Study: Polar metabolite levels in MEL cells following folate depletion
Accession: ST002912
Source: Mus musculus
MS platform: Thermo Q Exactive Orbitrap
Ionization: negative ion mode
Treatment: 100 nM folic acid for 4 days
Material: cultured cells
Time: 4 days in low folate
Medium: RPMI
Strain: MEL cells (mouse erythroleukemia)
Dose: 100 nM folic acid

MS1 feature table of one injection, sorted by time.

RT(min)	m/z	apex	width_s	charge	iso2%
10.22	166.023	6.9e4	11	-	-
10.25	76.970	3.7e5	129	-	-
10.25	294.050	1.9e5	11	-	-
10.25	103.999	1.8e5	53	-	-
10.25	125.900	1.8e5	21	-	-
10.25	256.237	1.3e5	62	-	-
10.25	298.071	1.0e5	9	-	-
10.25	115.040	9.9e4	18	-	-
10.25	162.041	8.5e4	9	-	-
10.29	175.018	4.1e5	21	-	-
10.29	323.030	3.2e5	14	-	-
10.29	243.099	2.3e5	14	-	-
10.29	164.057	2.0e5	18	-	-
10.29	331.049	1.9e5	14	-	-
10.29	234.026	1.6e5	16	-	-
10.29	322.045	1.4e5	16	-	-
10.29	804.095	1.4e5	11	-	-
10.29	368.031	1.1e5	9	-	-
10.29	175.041	1.0e5	14	-	-
10.29	111.020	9.9e4	25	-	-
10.29	201.017	9.6e4	14	-	-
10.29	644.028	7.6e4	11	-	-
10.29	256.023	7.6e4	9	-	-
10.29	501.218	5.9e4	14	-	-
10.29	632.074	5.9e4	9	-	-
10.33	628.060	5.0e5	16	1	-
10.33	246.969	2.0e5	11	-	-
10.33	306.068	1.8e5	11	-	-
10.33	120.030	1.7e5	11	-	-
10.33	423.002	1.3e5	11	-	-
10.33	135.945	1.3e5	106	-	-
10.33	353.010	8.7e4	9	-	-
10.33	171.103	8.5e4	39	-	-
10.33	710.053	8.1e4	11	-	-
10.33	132.868	7.8e4	30	-	-
10.33	152.036	7.7e4	71	-	-
10.33	156.067	7.3e4	11	-	-
10.33	74.994	6.7e4	35	-	-
10.33	507.055	5.9e4	9	-	-
10.33	154.062	4.7e4	9	-	-
10.37	166.055	2.9e5	71	-	-
10.37	377.014	2.6e5	11	-	-
10.37	130.088	2.5e5	180	-	-
10.37	471.027	1.6e5	37	-	-
10.37	73.030	1.5e5	39	-	-
10.37	203.068	1.4e5	18	-	-
10.37	866.131	1.2e5	11	-	-
10.37	190.973	1.1e5	11	-	-
10.37	453.016	9.1e4	16	-	-
10.37	297.154	8.6e4	64	-	-
10.37	289.021	8.1e4	16	-	-
10.37	294.180	8.1e4	46	-	-
10.37	145.051	7.3e4	51	-	-
10.37	143.072	6.6e4	11	-	-
10.37	424.043	6.3e4	9	-	-
10.37	109.041	4.6e4	11	-	-
10.37	505.990	3.2e4	5	-	-
10.37	511.108	3.0e4	11	-	-
10.41	341.110	2.9e5	27	-	-
10.41	127.999	2.4e5	50	-	-
10.41	382.552	2.4e5	14	-	-
10.41	432.560	2.0e5	14	-	-
10.41	171.042	1.8e5	16	-	-
10.41	144.976	1.8e5	459	-	-
10.41	363.099	1.8e5	14	-	-
10.41	410.565	1.5e5	11	-	-
10.41	179.057	1.4e5	30	-	-
10.41	260.089	1.4e5	30	-	-
10.41	143.035	1.0e5	25	-	-
10.41	254.698	9.5e4	16	-	-
10.41	122.968	8.2e4	37	-	-
10.41	211.035	7.7e4	25	-	-
10.41	101.061	7.1e4	116	-	-
10.41	113.000	5.6e4	41	-	-
10.41	156.944	5.2e4	9	-	-
10.41	117.056	4.6e4	14	-	-
10.44	305.052	1.4e5	41	-	-
10.44	367.029	1.1e5	14	-	-
10.44	280.021	9.3e4	16	-	-
10.44	269.249	7.5e4	39	-	-
10.44	169.099	7.4e4	14	-	-
10.44	172.971	7.3e4	30	-	-
10.44	157.087	7.2e4	28	-	-
10.44	144.031	6.5e4	9	-	-
10.44	200.025	6.3e4	9	-	-
10.44	154.014	5.9e4	9	-	-
10.44	137.036	5.8e4	9	-	-
10.44	189.052	5.3e4	14	-	-
10.44	390.050	4.6e4	14	-	-
10.44	173.046	3.8e4	9	-	-
10.44	512.966	3.4e4	16	-	-
10.44	91.765	2.6e4	16	-	-
10.48	489.995	2.0e5	16	-	-
10.48	191.011	1.6e5	11	-	-
10.48	125.900	1.5e5	14	-	-
10.48	116.072	1.4e5	27	-	-
10.48	255.478	9.6e4	11	-	-
10.48	491.094	7.1e4	9	-	-
10.48	233.079	6.9e4	23	-	-
10.48	172.026	6.1e4	12	-	-
10.48	405.045	5.5e4	9	-	-
10.48	135.046	4.5e4	18	-	-
10.50	511.964	1.3e5	13	-	-
10.52	229.084	3.3e5	14	-	-
10.52	96.978	2.8e5	9	-	-
10.52	130.999	1.9e5	28	-	-
10.52	295.071	1.2e5	18	-	-
10.52	232.925	1.1e5	23	-	-
10.52	367.077	9.9e4	16	-	-
10.52	380.049	9.6e4	23	-	-
10.52	154.948	8.1e4	23	-	-
10.52	96.985	8.1e4	32	-	-
10.52	168.013	7.6e4	28	-	-
10.52	335.027	7.3e4	14	-	-
10.52	168.955	7.0e4	18	-	-
10.52	336.328	6.2e4	16	-	-
10.52	498.105	5.5e4	9	-	-
10.52	154.999	4.9e4	16	-	-
10.52	389.986	4.7e4	12	-	-
10.52	91.745	3.9e4	14	-	-
10.56	239.017	3.5e5	14	-	-
10.56	321.047	2.8e5	14	-	-
10.56	213.002	1.9e5	16	-	-
10.56	390.983	1.6e5	18	-	-
10.56	173.017	1.6e5	14	-	-
10.56	88.012	1.4e5	21	-	-
10.56	147.036	1.3e5	14	-	-
10.56	129.056	1.3e5	57	-	-
10.56	208.047	1.1e5	21	-	-
10.56	389.035	1.1e5	21	-	-
10.56	343.029	9.8e4	12	-	-
10.56	487.022	8.1e4	18	-	-
10.56	166.997	6.7e4	12	-	-
10.56	115.077	6.5e4	60	-	-
10.56	187.098	5.6e4	9	-	-
10.56	363.039	5.3e4	12	-	-
10.56	93.035	4.9e4	9	-	-
10.56	214.833	4.2e4	16	-	-
10.56	86.033	3.8e4	9	-	-
10.56	505.032	3.0e4	14	-	-
10.60	419.069	4.9e5	18	-	-
10.60	247.031	3.0e5	12	-	-
10.60	142.999	2.2e5	23	-	-
10.60	140.012	2.2e5	16	-	-
10.60	423.041	1.8e5	12	-	-
10.60	191.011	1.6e5	12	-	-
10.60	405.030	1.4e5	14	-	-
10.60	198.955	1.3e5	30	-	-
10.60	191.027	1.2e5	14	-	-
10.60	372.972	1.1e5	21	-	-
10.60	425.004	8.2e4	21	-	-
10.60	353.037	7.2e4	14	-	-
10.60	341.074	7.0e4	12	-	-
10.60	160.950	6.7e4	37	-	-
10.60	246.978	6.6e4	14	-	-
10.60	191.032	6.3e4	9	-	-
10.60	137.025	5.9e4	32	-	-
10.60	327.034	5.4e4	14	-	-
10.60	281.029	5.3e4	12	-	-
10.60	258.922	5.2e4	9	-	-
10.60	157.051	4.9e4	16	-	-
10.60	190.932	4.8e4	21	-	-
10.64	163.025	3.2e5	21	-	-
10.64	161.010	3.2e5	143	-	-
10.64	294.994	2.4e5	28	-	-
10.64	116.960	2.1e5	213	-	-
10.64	135.971	2.1e5	143	-	-
10.64	337.043	1.5e5	18	-	-
10.64	200.021	1.3e5	28	-	-
10.64	421.040	1.2e5	16	-	-
10.64	217.017	9.5e4	25	-	-
10.64	293.013	9.0e4	16	-	-
10.64	158.083	8.4e4	178	-	-
10.64	122.025	7.8e4	28	-	-
10.64	407.099	7.8e4	16	-	-
10.64	137.035	6.4e4	12	-	-
10.64	175.104	5.3e4	14	-	-
10.64	190.949	5.2e4	21	-	-
10.64	417.093	5.2e4	9	-	-
10.64	440.073	4.9e4	9	-	-
10.67	95.980	4.1e5	279	-	-
10.67	201.052	1.8e5	12	-	-
10.67	312.061	1.7e5	16	-	-
10.67	336.063	8.5e4	9	-	-
10.67	114.937	7.1e4	39	-	-
10.67	100.012	6.8e4	28	-	-
10.67	226.997	5.5e4	21	-	-
10.67	439.051	4.9e4	14	-	-
10.67	174.013	4.5e4	28	-	-
10.67	405.046	4.5e4	9	-	-
10.67	185.082	4.5e4	9	-	-
10.67	357.109	4.0e4	9	-	-
10.71	426.058	1.9e5	25	-	-
10.71	322.045	9.9e4	9	-	-
10.71	143.072	6.6e4	18	-	-
10.71	156.067	6.0e4	18	-	-
10.75	103.004	3.1e5	18	-	-
10.75	406.033	3.0e5	14	-	-
10.75	424.043	2.1e5	16	-	-
10.75	451.051	2.0e5	12	-	-
10.75	502.952	2.0e5	12	1	21
10.75	219.063	1.9e5	16	-	-
10.75	330.954	1.4e5	12	-	-
10.75	366.975	1.2e5	14	-	-
10.75	326.990	9.8e4	14	-	-
10.75	469.062	9.4e4	9	-	-
10.75	310.980	9.2e4	9	-	-
10.75	270.987	8.8e4	16	-	-
10.75	245.007	8.7e4	9	-	-
10.75	80.965	8.3e4	51	-	-
10.75	168.082	8.3e4	39	-	-
10.75	190.973	7.9e4	18	-	-
10.75	280.036	7.4e4	14	-	-
10.75	91.022	6.8e4	39	-	-
10.75	210.018	6.7e4	12	-	-
10.75	574.938	6.0e4	9	-	-
10.75	188.021	5.7e4	16	-	-
10.75	109.041	5.0e4	18	-	-
10.75	230.968	4.2e4	9	-	-
10.79	307.008	4.6e5	14	-	-
10.79	216.929	4.3e5	14	-	-
10.79	273.002	2.5e5	14	-	-
10.79	250.973	1.7e5	16	-	-
10.79	194.997	1.5e5	12	-	-
10.79	334.881	1.2e5	9	-	-
10.79	435.056	1.1e5	25	-	-
10.79	246.074	1.1e5	9	-	-
10.79	401.017	1.1e5	18	-	-
10.79	198.918	1.0e5	9	-	-
10.79	266.089	9.5e4	16	-	-
10.79	476.960	9.0e4	12	-	-
10.79	336.888	6.6e4	12	-	-
10.79	177.005	5.9e4	14	-	-
10.79	87.045	3.8e4	9	-	-
10.79	163.062	3.6e4	9	-	-
10.83	174.947	5.1e5	18	-	-
10.83	118.952	3.1e5	16	-	-
10.83	314.906	3.0e5	14	-	-
10.83	292.924	2.8e5	12	-	-
10.83	412.884	2.4e5	12	-	-
10.83	98.974	1.7e5	16	-	-
10.83	254.698	1.7e5	14	-	-
10.83	403.557	1.6e5	16	2	-
10.83	136.962	1.5e5	14	-	-
10.83	386.018	1.5e5	16	-	-
10.83	314.994	1.3e5	16	-	-
10.83	265.148	9.3e4	28	-	-
10.83	355.043	8.7e4	9	-	-
10.83	379.030	8.5e4	18	-	-
10.83	512.824	7.5e4	8	-	-
10.83	519.053	6.7e4	21	-	-
10.83	453.019	6.6e4	9	-	-
10.83	228.063	5.3e4	9	-	-
10.83	431.038	5.1e4	12	-	-
10.83	294.084	5.0e4	25	-	-
10.83	296.983	4.7e4	12	-	-
10.83	151.052	4.4e4	9	-	-
10.87	332.032	4.0e5	14	-	-
10.87	71.014	3.9e5	46	-	-
10.87	350.043	3.4e5	12	-	-
10.87	254.914	2.3e5	18	-	-
10.87	230.992	2.3e5	12	-	-
10.87	423.024	1.9e5	16	-	-
10.87	132.973	1.6e5	9	-	-
10.87	133.007	1.4e5	9	-	-
10.87	345.024	1.4e5	21	-	-
10.87	180.952	1.3e5	16	-	-
10.87	125.901	1.3e5	16	-	-
10.87	96.967	1.1e5	16	-	-
10.87	261.039	1.1e5	14	-	-
10.87	378.983	1.0e5	16	-	-
10.87	377.014	9.9e4	21	-	-
10.87	266.968	9.7e4	14	-	-
10.87	325.043	9.3e4	18	-	-
10.87	193.036	6.2e4	21	-	-
10.87	422.027	5.2e4	16	-	-
10.87	96.996	3.7e4	14	-	-
10.87	503.058	2.6e4	7	-	-
10.91	348.027	3.3e5	12	-	-
10.91	238.978	1.5e5	12	-	-
10.91	159.011	1.3e5	9	-	-
10.91	252.974	1.1e5	9	-	-
10.91	303.013	1.1e5	14	-	-
10.91	629.139	1.0e5	12	-	-
10.91	475.068	9.9e4	9	-	-
10.91	294.985	5.7e4	18	-	-
10.91	593.091	5.5e4	12	-	-
10.91	338.990	4.1e4	12	-	-
10.94	133.019	5.3e5	14	-	-
10.94	308.993	3.9e5	12	-	-
10.94	132.963	2.5e5	16	-	-
10.94	133.023	2.4e5	9	-	-
10.94	154.997	2.3e5	12	-	-
10.94	387.011	2.3e5	14	-	-
10.94	277.033	2.0e5	11	-	-
10.94	133.025	1.3e5	12	-	-
10.94	199.002	1.3e5	18	-	-
10.94	133.004	1.3e5	14	-	-
10.94	299.016	1.2e5	12	-	-
10.94	119.017	8.8e4	12	-	-
10.94	371.540	7.7e4	14	-	-
10.94	430.117	6.9e4	11	-	-
10.94	350.053	6.5e4	12	-	-
10.98	321.064	5.2e5	9	-	-
10.98	316.955	2.5e5	9	-	-
10.98	96.978	2.4e5	16	-	-
10.98	445.055	1.9e5	11	-	-
10.98	312.465	1.7e5	18	-	-
10.98	395.065	1.6e5	14	-	-
10.98	132.974	1.6e5	11	-	-
10.98	235.992	1.6e5	16	-	-
10.98	320.068	1.5e5	9	-	-
10.98	98.025	1.3e5	64	-	-
10.98	442.088	1.2e5	34	-	-
10.98	201.039	1.2e5	14	-	-
10.98	199.171	1.0e5	424	-	-
10.98	260.126	8.8e4	9	-	-
10.98	723.920	7.7e4	9	-	-
10.98	465.066	6.4e4	11	-	-
11.02	228.028	3.7e5	14	-	-
11.02	603.968	3.5e5	14	-	-
11.02	383.028	2.1e5	16	-	-
11.02	307.032	1.9e5	28	-	-
11.02	235.014	1.4e5	14	-	-
11.02	708.026	1.2e5	9	-	-
11.02	241.218	1.1e5	198	-	-
11.02	506.051	1.1e5	13	-	-
11.02	314.966	9.7e4	16	-	-
11.02	125.025	8.6e4	11	-	-
11.02	505.610	8.4e4	7	-	-
11.02	506.377	7.9e4	9	-	-
11.02	239.078	6.6e4	11	-	-
11.02	515.234	3.2e4	14	-	-
11.06	561.949	4.9e5	14	-	-
11.06	158.926	3.6e5	14	-	-
11.06	528.461	3.2e5	14	1	-
11.06	545.969	3.1e5	18	-	-
11.06	770.478	3.1e5	11	-	-
11.06	781.465	2.9e5	11	1	-
11.06	549.939	2.8e5	14	-	-
11.06	565.962	2.5e5	14	2	-
11.06	392.905	2.0e5	16	-	-
11.06	641.916	1.9e5	14	-	-
11.06	573.952	1.7e5	14	-	-
11.06	293.487	1.7e5	7	-	-
11.06	583.968	1.6e5	11	-	-
11.06	276.981	1.3e5	7	-	-
11.06	252.993	1.2e5	16	-	-
11.06	265.149	1.1e5	53	-	-
11.06	290.968	9.9e4	11	-	-
11.06	74.994	9.4e4	16	-	-
11.06	501.218	8.7e4	9	-	-
11.06	274.141	8.5e4	9	-	-
11.06	781.965	8.3e4	11	-	-
11.06	497.056	8.1e4	11	-	-
11.06	281.464	8.1e4	11	-	-
11.06	158.921	7.8e4	14	-	-
11.06	136.950	6.5e4	25	-	-
11.06	260.861	6.4e4	11	-	-
11.06	118.999	5.5e4	21	-	-
11.06	284.979	5.5e4	9	-	-
11.08	512.979	2.6e4	16	-	-
11.10	535.038	5.0e5	14	1	-
11.10	535.948	4.1e5	11	2	-
11.10	525.465	3.4e5	11	2	-
11.10	792.052	3.3e5	11	-	-
11.10	152.928	2.8e5	30	-	-
11.10	532.450	2.6e5	11	-	-
11.10	311.170	2.1e5	251	-	-
11.10	587.982	1.7e5	16	-	-
11.10	271.966	1.7e5	11	-	-
11.10	126.500	1.6e5	14	-	-
11.10	789.452	1.5e5	11	2	-
11.10	264.977	1.4e5	18	-	-
11.10	476.991	1.3e5	14	-	-
11.10	311.470	1.1e5	16	-	-
11.10	463.971	1.1e5	9	-	-
11.10	506.293	9.3e4	14	-	-
11.10	583.917	8.2e4	14	-	-
11.10	513.975	8.1e4	18	-	-
11.10	543.436	7.9e4	9	-	-
11.10	505.601	6.6e4	9	-	-
11.10	933.024	6.4e4	9	-	-
11.10	609.965	6.4e4	16	-	-
11.10	505.676	5.6e4	6	-	-
11.10	561.911	5.2e4	9	-	-
11.10	563.937	5.1e4	9	-	-
11.10	144.067	5.1e4	72	-	-
11.10	279.454	5.1e4	9	-	-
11.10	551.940	5.0e4	11	-	-
11.11	509.998	4.0e4	14	-	-
11.13	505.958	4.6e5	10	-	-
11.13	203.068	2.4e5	18	-	-
11.13	184.002	2.4e5	14	-	-
11.13	217.036	2.3e5	14	-	-
11.13	576.951	1.2e5	14	-	-
11.13	421.105	8.7e4	14	-	-
11.13	417.023	8.2e4	14	-	-
11.13	546.971	7.7e4	11	-	-
11.13	448.006	6.2e4	23	-	-
